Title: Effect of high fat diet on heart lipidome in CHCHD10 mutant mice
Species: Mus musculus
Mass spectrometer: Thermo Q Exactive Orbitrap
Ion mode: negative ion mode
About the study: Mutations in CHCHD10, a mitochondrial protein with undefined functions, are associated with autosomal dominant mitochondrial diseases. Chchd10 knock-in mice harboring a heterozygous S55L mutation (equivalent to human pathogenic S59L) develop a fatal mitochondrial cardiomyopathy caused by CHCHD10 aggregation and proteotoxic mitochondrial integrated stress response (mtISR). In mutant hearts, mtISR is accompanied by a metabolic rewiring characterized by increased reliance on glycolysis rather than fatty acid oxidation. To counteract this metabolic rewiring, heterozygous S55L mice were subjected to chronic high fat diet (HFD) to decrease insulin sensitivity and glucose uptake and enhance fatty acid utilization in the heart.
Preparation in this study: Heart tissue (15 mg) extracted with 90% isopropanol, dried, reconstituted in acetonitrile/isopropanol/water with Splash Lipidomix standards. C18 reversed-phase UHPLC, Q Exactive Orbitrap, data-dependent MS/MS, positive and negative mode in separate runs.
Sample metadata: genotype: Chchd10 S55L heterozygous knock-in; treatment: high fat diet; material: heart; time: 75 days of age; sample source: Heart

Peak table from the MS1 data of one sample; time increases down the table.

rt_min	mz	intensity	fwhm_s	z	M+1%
13.30	1219.6954	7.6e4	12	1	65
13.30	761.5471	4.8e4	12	1	46
13.30	793.5044	3.9e4	14	-	-
13.32	852.4817	5.6e4	15	1	52
13.32	869.5341	4.7e4	15	1	55
13.34	784.4942	3.4e5	14	1	50
13.38	917.4815	2.1e5	15	2	99
13.38	782.5361	6.2e4	12	1	44
13.42	856.5156	1.1e5	15	-	-
13.46	743.4887	5.6e4	23	1	54
13.48	890.5187	1.8e5	13	1	47
13.48	839.5209	1.1e5	12	-	-
13.48	1193.7192	5.2e4	13	1	72
13.48	812.5035	4.4e4	12	-	-
13.48	907.5040	4.4e4	11	1	56
13.50	958.5068	6.6e4	13	1	46
13.52	821.5356	1.5e5	27	-	-
13.54	832.5146	8.7e4	17	-	-
13.56	1474.8293	1.2e5	14	1	81
13.58	1177.7232	2.1e5	13	1	66
13.58	733.5213	5.4e4	11	1	65
13.60	915.5520	1.9e5	12	1	53
13.60	1034.5367	1.0e5	12	-	-
13.60	652.4571	8.9e4	12	1	41
13.60	863.5074	6.5e4	12	1	52
13.60	905.5165	4.8e4	12	-	-
13.60	1051.5244	4.3e4	13	-	-
13.60	1245.7095	4.3e4	12	1	55
13.60	880.4945	4.3e4	16	-	-
13.62	966.5491	3.0e5	12	1	56
13.62	892.5333	1.2e5	14	1	46
13.62	841.5363	7.6e4	11	1	40
13.62	930.4877	7.5e4	13	2	103
13.62	888.5335	7.2e4	12	1	73
13.62	972.5008	4.3e4	13	1	82
13.62	956.5203	4.2e4	12	1	52
13.62	1102.5246	4.1e4	12	1	57
13.64	983.5382	7.7e4	12	-	-
13.66	904.5127	8.9e4	13	-	-
13.66	1035.5416	6.6e4	12	-	-
13.72	901.5432	1.4e5	12	1	58
13.72	558.4615	4.5e4	17	-	-
13.74	745.5038	2.4e5	13	1	45
13.74	1085.4818	4.4e4	11	1	70
13.74	1011.4786	4.0e4	12	1	54
13.76	769.5036	4.6e5	12	1	56
13.76	949.5074	3.0e5	12	1	61
13.76	966.4968	1.5e5	12	1	65
13.76	1017.4950	1.1e5	12	1	64
13.76	837.4904	6.5e4	11	-	-
13.76	1034.4816	4.9e4	13	1	54
13.76	939.4805	4.8e4	13	1	58
13.78	617.4197	4.5e4	18	-	-
13.80	924.5776	1.9e5	13	1	62
13.80	834.5091	1.9e5	11	1	52
13.80	1331.6015	1.2e5	15	1	70
13.82	719.5357	5.1e5	12	1	43
13.82	787.5236	8.2e4	15	1	73
13.82	665.2977	5.9e4	13	1	27
13.82	743.4903	5.5e4	15	1	53
13.82	736.5261	5.1e4	13	1	47
13.87	722.4991	6.8e4	13	1	52
13.91	916.5330	2.0e5	21	1	57
13.91	975.5254	8.1e4	11	-	-
13.91	984.5213	7.1e4	22	1	53
13.91	838.5199	4.8e4	13	-	-
13.95	242.9438	4.2e4	376	-	-
13.99	924.4838	7.1e4	12	1	52
14.01	839.5067	4.5e5	12	1	47
14.01	760.4934	2.4e5	14	1	51
14.01	856.4967	2.2e5	12	1	44
14.01	907.4944	1.5e5	11	1	56
14.01	975.4775	5.5e4	10	1	51
14.01	901.4776	5.2e4	11	1	46
14.01	855.4788	5.0e4	8	-	-
14.03	829.4814	1.2e5	13	1	44
14.05	896.4684	6.3e4	11	1	74
14.07	891.4801	7.7e4	11	1	46
14.07	748.5130	6.6e4	11	-	-
14.07	913.4568	3.9e4	13	1	81
14.09	588.4672	1.8e5	14	1	37
14.09	828.4810	1.7e5	11	-	-
14.09	735.5221	6.1e4	14	-	-
14.09	871.5510	5.7e4	13	-	-
14.11	762.5407	1.5e5	11	1	60
14.11	643.4344	8.8e4	17	-	-
14.11	830.5279	5.9e4	7	-	-
14.11	1147.5167	4.1e4	16	-	-
14.12	798.5293	4.9e5	12	1	47
14.12	813.5383	2.6e5	12	-	-
14.12	1078.5229	2.0e5	19	-	-
14.12	1000.5048	1.0e5	20	-	-
14.12	1575.1089	8.6e4	8	1	97
14.12	685.5242	7.8e4	9	-	-
14.12	1017.4959	6.8e4	12	-	-
14.12	1044.5130	5.5e4	7	-	-
14.12	1074.5121	5.4e4	19	-	-
14.14	1028.5314	1.4e5	17	-	-
14.14	994.5223	1.4e5	13	1	52
14.14	1006.5250	8.7e4	16	-	-
